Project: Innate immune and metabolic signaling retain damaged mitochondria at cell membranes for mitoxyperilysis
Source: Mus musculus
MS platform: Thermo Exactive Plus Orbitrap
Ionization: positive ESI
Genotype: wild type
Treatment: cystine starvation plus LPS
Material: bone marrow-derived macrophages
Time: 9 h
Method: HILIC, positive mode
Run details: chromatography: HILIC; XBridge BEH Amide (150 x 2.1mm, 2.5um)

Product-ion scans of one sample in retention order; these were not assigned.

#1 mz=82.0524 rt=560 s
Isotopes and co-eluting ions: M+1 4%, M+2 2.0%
m/z|I(rel)
54.0342|29
55.0375|77
67.0291|29
67.0417|8
82.0525|100

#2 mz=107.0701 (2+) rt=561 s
m/z|I(rel)
63.0441|5
66.0339|55
79.0541|5
80.0494|5
89.0596|100
91.0541|23
105.0699|5
107.0701|6
119.0605|4

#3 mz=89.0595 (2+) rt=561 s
m/z|I(rel)
58.0289|79
71.0684|6
72.0443|42
72.0807|10
87.0039|3
89.0596|100

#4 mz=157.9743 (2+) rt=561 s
m/z|I(rel)
57.9350|7
75.9452|5
93.9558|7
116.9718|100
131.9953|8
134.9585|9
152.9691|41
170.9796|6

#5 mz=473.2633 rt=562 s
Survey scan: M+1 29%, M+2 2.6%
m/z|I(rel)
59.0606|100

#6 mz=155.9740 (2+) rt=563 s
m/z|I(rel)
58.0654|100
70.9578|13
83.0490|8
88.9683|5
111.9843|13
132.9581|33
150.9687|42

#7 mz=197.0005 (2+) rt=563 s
m/z|I(rel)
70.9578|15
88.9683|5
111.9843|72
113.9636|4
129.9949|24
132.9581|66
150.9687|100
155.9741|76
173.9846|70

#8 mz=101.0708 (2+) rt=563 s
m/z|I(rel)
55.0545|5
57.0701|17
59.0606|100
60.0446|13
101.0709|10

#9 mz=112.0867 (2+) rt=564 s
m/z|I(rel)
54.0341|1
55.9346|1
56.0497|1
59.0605|1
67.0543|1
68.0496|1
69.0447|1
70.0652|12
70.9579|5
71.0365|1
71.0604|5
84.0556|1
85.0760|4
88.9683|3
89.0019|1
95.0239|1
95.0603|4
95.0855|6
97.0633|1
98.0072|1
112.0868|100

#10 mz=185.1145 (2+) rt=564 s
m/z|I(rel)
58.0654|26
59.0606|29
68.0496|24
69.0699|7
74.0599|7
84.0808|33
100.1119|46
112.0756|12
113.9635|12
120.9647|8
121.1011|13
122.0963|7
123.1167|19
126.1103|22
126.1276|24
139.1116|7
140.1069|41
149.0822|7
167.1064|27
167.1541|59
168.1377|7
185.1151|100

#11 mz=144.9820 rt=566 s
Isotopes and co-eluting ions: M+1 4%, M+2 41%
m/z|I(rel)
62.9292|16
103.9554|5
121.9660|100

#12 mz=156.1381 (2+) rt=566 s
m/z|I(rel)
58.0653|100
70.9578|14
72.9370|4
83.0490|8
88.9683|4
111.9843|15
132.9581|39
150.9687|37
156.1382|29

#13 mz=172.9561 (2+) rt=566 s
m/z|I(rel)
90.9031|44
108.9137|10
131.9297|50
149.9403|100
167.9507|6

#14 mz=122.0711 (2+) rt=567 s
m/z|I(rel)
54.0341|6
56.0497|4
57.0337|2
58.0290|2
62.9292|3
67.0542|1
68.0495|1
70.0651|1
81.0446|16
82.0525|12
94.0650|2
95.0603|8
104.0705|6
105.0445|1
122.0712|100

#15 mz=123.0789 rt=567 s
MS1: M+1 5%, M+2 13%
m/z|I(rel)
80.0494|21
82.0525|100
96.0443|6
123.0797|6

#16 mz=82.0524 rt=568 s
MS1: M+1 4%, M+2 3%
m/z|I(rel)
54.0340|30
55.0374|86
67.0291|21
67.0418|16
82.0524|100

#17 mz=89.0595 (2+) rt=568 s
m/z|I(rel)
58.0290|70
71.0685|15
72.0443|33
72.0807|12
89.0596|100

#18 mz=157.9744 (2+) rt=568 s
m/z|I(rel)
57.9350|8
75.9452|5
93.9558|7
98.9611|4
116.9718|100
131.9953|8
134.9585|10
152.9691|38
170.9796|5
175.9851|4

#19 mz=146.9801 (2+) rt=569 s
m/z|I(rel)
64.9273|16
105.9536|4
123.9643|100

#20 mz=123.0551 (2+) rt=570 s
m/z|I(rel)
80.0494|11
82.0525|66
96.0442|3
123.0552|100

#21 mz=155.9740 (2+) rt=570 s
m/z|I(rel)
58.0653|100
70.9578|12
83.0490|8
88.9683|5
111.9843|14
132.9581|35
150.9687|37

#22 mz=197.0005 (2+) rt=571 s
m/z|I(rel)
70.9578|13
88.9683|7
111.9842|72
129.9949|23
132.9581|68
150.9687|100
155.9740|77
173.9846|67

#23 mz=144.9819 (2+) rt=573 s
m/z|I(rel)
62.9292|16
121.9660|100

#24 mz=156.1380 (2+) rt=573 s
m/z|I(rel)
58.0653|100
70.9578|13
72.9370|4
83.0490|8
88.9683|4
111.9842|14
132.9581|38
150.9686|36
156.1381|27

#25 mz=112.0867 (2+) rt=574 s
m/z|I(rel)
54.0340|1
59.0605|1
67.0543|2
68.0495|1
69.0699|1
70.0651|10
70.9578|4
71.0365|1
71.0603|4
84.0556|1
84.0807|1
85.0759|5
88.9683|2
89.0018|1
94.0650|1
95.0238|1
95.0490|1
95.0603|4
95.0854|4
97.0634|1
98.0071|2
112.0868|100

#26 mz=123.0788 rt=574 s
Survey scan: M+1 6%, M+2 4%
m/z|I(rel)
80.0494|11
82.0525|100
123.0798|6

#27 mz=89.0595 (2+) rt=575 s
m/z|I(rel)
58.0290|72
71.0684|12
72.0444|32
72.0807|6
87.0040|5
89.0596|100

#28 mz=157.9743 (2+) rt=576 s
m/z|I(rel)
57.9350|8
75.9452|4
93.9558|6
116.9718|100
131.9953|8
134.9585|8
152.9691|39
170.9796|6
175.9851|4

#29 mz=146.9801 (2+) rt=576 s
m/z|I(rel)
64.9273|17
123.9643|100

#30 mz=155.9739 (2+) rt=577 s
m/z|I(rel)
58.0653|100
70.9578|16
83.0490|8
88.9683|4
111.9843|15
132.9581|40
150.9687|42

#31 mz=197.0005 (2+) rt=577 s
m/z|I(rel)
70.9578|13
88.9683|7
111.9843|68
129.9949|22
132.9581|64
150.9687|100
155.9741|75
173.9847|67

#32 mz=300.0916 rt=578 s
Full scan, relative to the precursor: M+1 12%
m/z|I(rel)
63.0066|7
136.0617|100
137.0650|8

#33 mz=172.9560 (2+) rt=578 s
m/z|I(rel)
90.9031|46
108.9137|10
131.9297|50
149.9403|100
167.9508|7

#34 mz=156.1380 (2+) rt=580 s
m/z|I(rel)
58.0653|100
70.9578|16
72.9370|4
83.0490|8
88.9683|5
111.9843|16
132.9581|42
150.9687|43
156.1381|28

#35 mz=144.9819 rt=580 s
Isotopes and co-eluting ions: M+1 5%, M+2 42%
m/z|I(rel)
62.9292|16
103.9553|4
121.9660|100

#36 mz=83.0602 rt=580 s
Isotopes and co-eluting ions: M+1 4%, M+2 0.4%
m/z|I(rel)
55.0545|25
56.0497|100
83.0603|83

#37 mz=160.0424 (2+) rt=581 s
m/z|I(rel)
87.0262|5
114.0371|100
118.9672|21
142.0320|5
154.9645|7
160.0425|51

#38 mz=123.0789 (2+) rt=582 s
m/z|I(rel)
80.0494|4
82.0525|100
123.0796|7

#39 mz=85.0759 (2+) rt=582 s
m/z|I(rel)
50.5392|1
50.7388|1
52.7866|1
56.0496|1
57.0272|1
57.0449|2
57.0701|1
58.0654|12
64.5224|1
67.0543|1
68.0495|18
76.3388|1
85.0759|100
87.9990|1
90.1136|1
93.8712|1
94.4370|1

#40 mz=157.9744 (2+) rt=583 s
m/z|I(rel)
57.9350|8
75.9452|5
93.9558|7
116.9718|100
131.9953|9
134.9585|9
152.9691|38
170.9796|7
175.9851|4

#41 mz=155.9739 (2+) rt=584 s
m/z|I(rel)
58.0654|100
70.9578|25
72.9371|7
83.0490|8
88.9683|5
111.9843|26
129.9949|5
132.9581|67
150.9687|63
155.9741|6
173.9846|4

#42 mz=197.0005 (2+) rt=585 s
m/z|I(rel)
70.9578|16
88.9683|6
111.9843|74
113.9635|5
129.9949|25
132.9581|68
150.9687|100
155.9740|77
173.9846|68

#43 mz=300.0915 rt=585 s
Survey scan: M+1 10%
m/z|I(rel)
63.0066|7
136.0617|100
137.0650|8

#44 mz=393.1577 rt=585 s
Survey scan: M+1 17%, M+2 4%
m/z|I(rel)
59.0606|100

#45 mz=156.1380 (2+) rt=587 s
m/z|I(rel)
58.0653|100
70.9578|27
72.9371|8
83.0490|8
88.9683|7
111.9843|30
129.9949|5
132.9581|79
150.9687|65
156.1382|28
173.9845|4

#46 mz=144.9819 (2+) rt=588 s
m/z|I(rel)
62.9292|16
103.9553|4
121.9660|100

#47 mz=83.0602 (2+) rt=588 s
m/z|I(rel)
55.0545|31
56.0497|99
83.0603|100

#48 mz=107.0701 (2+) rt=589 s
m/z|I(rel)
63.0442|5
66.0339|17
79.0541|6
89.0596|100
91.0542|12

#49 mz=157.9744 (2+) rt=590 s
m/z|I(rel)
57.9350|8
75.9453|5
93.9559|7
116.9718|100
131.9953|9
134.9585|10
152.9691|38
170.9796|5
175.9851|4

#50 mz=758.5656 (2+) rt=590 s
m/z|I(rel)
86.0963|12
124.9997|5
184.0731|100

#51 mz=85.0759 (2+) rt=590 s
m/z|I(rel)
50.5543|1
56.0496|2
57.0450|2
57.4864|1
57.9500|1
58.0653|10
58.3915|1
61.8009|1
62.0757|1
68.0495|16
85.0759|100
93.9669|1
93.9700|1

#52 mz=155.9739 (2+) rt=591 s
m/z|I(rel)
58.0654|100
70.9578|32
72.9370|7
83.0490|9
88.9683|7
111.9843|34
129.9949|7
132.9581|87
150.9687|78
155.9741|7
173.9846|5

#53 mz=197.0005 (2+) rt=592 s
m/z|I(rel)
70.9578|20
72.9370|5
88.9683|5
111.9843|91
113.9636|5
114.9474|5
129.9949|23
132.9581|96
150.9687|100
155.9740|96
173.9846|73

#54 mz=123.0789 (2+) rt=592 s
m/z|I(rel)
82.0525|100
123.0799|9

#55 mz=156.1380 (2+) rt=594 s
m/z|I(rel)
58.0653|100
70.9578|35
72.9370|11
83.0490|8
88.9683|10
90.9476|6
111.9843|37
129.9949|7
132.9581|95
150.9687|89
156.1381|28
173.9846|5

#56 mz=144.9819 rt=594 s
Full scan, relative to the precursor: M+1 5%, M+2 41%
m/z|I(rel)
62.9291|16
103.9553|4
121.9660|100

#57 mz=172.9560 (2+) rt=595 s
m/z|I(rel)
90.9031|47
108.9137|10
131.9296|58
149.9402|100
167.9507|6

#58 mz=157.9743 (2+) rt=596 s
m/z|I(rel)
57.9350|7
75.9452|5
93.9558|7
116.9718|100
131.9953|9
134.9585|11
152.9691|39
170.9796|5
175.9851|4

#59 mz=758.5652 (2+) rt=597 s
m/z|I(rel)
86.0963|13
124.9997|5
184.0731|100

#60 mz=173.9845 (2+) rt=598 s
m/z|I(rel)
56.0497|21
61.0108|21
70.9578|10
86.0058|26
88.9683|5
90.9031|7
91.9034|5
104.0527|42
111.9843|26
128.0163|22
129.9949|21
131.9296|6
131.9741|100
132.0112|12
132.9581|45
149.9402|9
149.9847|61
150.9436|5
150.9687|65
155.9740|29
173.9847|31
191.9952|7
